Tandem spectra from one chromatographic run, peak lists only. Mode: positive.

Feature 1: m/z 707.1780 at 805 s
116.056 <1.7> 165.130 <0.9> 174.132 <2.4> 242.057 <1.6> 260.880 <0.8> 269.007 <1.1> 357.070 <1.4> 426.864 <1.1> 477.356 <0.9> 707.179 <100.0>

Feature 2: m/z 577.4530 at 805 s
71.088 <25.2> 81.072 <51.8> 95.089 <99.7> 155.151 <49.8> 167.996 <49.0> 174.133 <77.1> 185.158 <63.9> 267.005 <34.5> 383.320 <100.0> 400.257 <32.5>

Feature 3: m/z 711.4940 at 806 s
165.131 <0.7> 174.132 <1.3> 244.270 <0.7> 319.233 <1.1> 347.224 <24.4> 348.225 <4.0> 403.253 <4.7> 683.492 <6.8> 684.496 <2.5> 711.489 <100.0>

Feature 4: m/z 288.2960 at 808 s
70.068 <23.1> 88.079 <100.0> 102.093 <14.7> 106.090 <48.7> 144.087 <8.7> 145.088 <7.3> 216.116 <6.2> 217.066 <9.7> 270.276 <7.6> 270.296 <5.8>

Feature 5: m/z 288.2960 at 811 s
70.068 <36.9> 88.077 <100.0> 89.080 <15.3> 106.090 <37.9> 131.074 <15.1> 145.086 <10.3> 158.100 <17.5> 179.968 <12.8> 198.136 <10.3> 288.296 <36.6>

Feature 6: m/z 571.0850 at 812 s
291.971 <7.0> 292.979 <29.1> 293.987 <8.8> 305.987 <25.2> 320.004 <7.3> 334.018 <15.1> 348.034 <11.2> 390.083 <100.0> 391.086 <14.6> 392.080 <10.9>

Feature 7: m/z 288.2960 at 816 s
70.068 <79.9> 85.105 <10.0> 88.078 <96.9> 106.089 <100.0> 107.090 <16.7> 144.081 <17.8> 158.095 <16.5> 258.139 <9.3> 270.282 <18.0> 288.294 <47.8>

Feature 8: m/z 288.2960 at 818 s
70.068 <19.3> 80.060 <4.6> 88.078 <100.0> 106.090 <86.8> 130.039 <8.7> 145.005 <6.3> 173.120 <7.1> 270.290 <6.5> 274.170 <8.0> 288.298 <48.7>

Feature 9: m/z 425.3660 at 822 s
81.073 <9.7> 109.104 <6.7> 136.091 <6.8> 137.100 <17.9> 164.087 <11.5> 165.095 <100.0> 166.099 <27.4> 203.111 <10.5> 205.127 <6.6> 425.367 <27.1>

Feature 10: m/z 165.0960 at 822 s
77.042 <17.8> 79.058 <29.4> 91.056 <47.9> 93.073 <16.1> 103.061 <9.6> 104.065 <13.6> 107.053 <100.0> 119.091 <12.0> 121.068 <17.9> 122.077 <29.7>

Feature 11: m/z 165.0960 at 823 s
77.042 <42.9> 79.057 <25.9> 91.059 <23.3> 103.057 <6.9> 104.067 <6.7> 107.053 <100.0> 119.092 <13.9> 121.069 <25.8> 122.076 <18.5> 129.061 <9.0>

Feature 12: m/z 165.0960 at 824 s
67.056 <18.6> 77.041 <35.1> 81.075 <20.0> 91.058 <47.4> 107.052 <100.0> 115.057 <22.3> 121.070 <39.1> 122.077 <31.7> 127.054 <22.6> 137.099 <17.4>

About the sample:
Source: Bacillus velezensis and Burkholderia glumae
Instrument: Xevo G2 Q-Tof
Preparation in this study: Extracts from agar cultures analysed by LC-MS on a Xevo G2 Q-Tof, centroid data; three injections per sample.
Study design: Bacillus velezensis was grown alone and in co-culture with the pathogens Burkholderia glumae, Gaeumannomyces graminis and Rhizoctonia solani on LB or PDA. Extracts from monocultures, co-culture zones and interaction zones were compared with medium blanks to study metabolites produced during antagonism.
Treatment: co-culture with B. glumae
Setting: co-culture zone, B. velezensis side
Dataset: Cocultivos B. velezensis contra patogenos B. glumae, G. graminis y R. solani
Tags: coculture
Repository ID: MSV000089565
